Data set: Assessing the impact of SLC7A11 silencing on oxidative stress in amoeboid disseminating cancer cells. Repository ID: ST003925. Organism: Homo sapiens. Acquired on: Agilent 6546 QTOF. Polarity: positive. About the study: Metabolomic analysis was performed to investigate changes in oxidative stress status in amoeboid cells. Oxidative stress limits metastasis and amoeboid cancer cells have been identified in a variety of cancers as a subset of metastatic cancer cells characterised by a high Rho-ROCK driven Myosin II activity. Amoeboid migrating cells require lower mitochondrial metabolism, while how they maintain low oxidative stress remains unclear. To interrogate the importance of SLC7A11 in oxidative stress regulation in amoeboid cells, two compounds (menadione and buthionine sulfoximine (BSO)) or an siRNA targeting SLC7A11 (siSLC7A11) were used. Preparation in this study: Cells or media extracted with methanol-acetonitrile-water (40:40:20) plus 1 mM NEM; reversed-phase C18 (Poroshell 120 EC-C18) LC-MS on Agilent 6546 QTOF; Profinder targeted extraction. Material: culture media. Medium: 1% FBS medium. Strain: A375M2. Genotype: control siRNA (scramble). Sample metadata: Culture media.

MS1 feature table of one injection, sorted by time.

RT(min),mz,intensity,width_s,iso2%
8.84,147.070,1.4e4,5,-
8.84,283.124,1.1e4,5,-
8.84,295.126,1.1e4,7,-
8.84,102.045,1.1e4,8,-
8.84,104.049,9.6e3,6,-
8.84,557.021,8.8e3,7,-
8.84,122.035,8.7e3,8,-
8.84,106.064,8.4e3,7,-
8.84,385.314,7.4e3,6,-
8.84,244.116,7.1e3,9,-
8.84,157.074,6.8e3,7,-
8.84,156.011,6.8e3,8,-
8.84,198.961,6.6e3,13,-
8.84,101.038,6.5e3,8,-
8.84,155.059,6.0e3,6,-
8.86,419.005,3.6e4,8,-
8.86,145.091,1.1e4,7,-
8.86,958.394,9.8e3,5,-
8.86,440.985,9.7e3,10,-
8.86,198.111,6.9e3,5,-
8.89,360.164,2.8e4,7,-
8.89,419.226,1.4e4,5,-
8.89,428.151,1.3e4,8,-
8.89,443.319,1.2e4,6,-
8.91,132.101,1.3e4,4,-
8.91,319.134,1.0e4,9,-
8.91,422.173,6.6e3,7,-
8.93,438.151,1.8e4,8,-
8.93,302.147,8.4e3,5,-
8.94,316.209,2.4e4,5,-
8.94,209.127,1.9e4,5,-
8.94,110.059,1.2e4,8,-
8.94,507.239,1.1e4,7,-
8.94,201.121,6.0e3,8,-
8.96,169.096,1.3e4,8,-
8.96,501.004,1.3e4,8,-
8.96,162.049,9.3e3,6,-
8.96,152.069,7.1e3,8,-
8.96,197.396,7.1e3,7,-
8.96,197.431,6.8e3,6,-
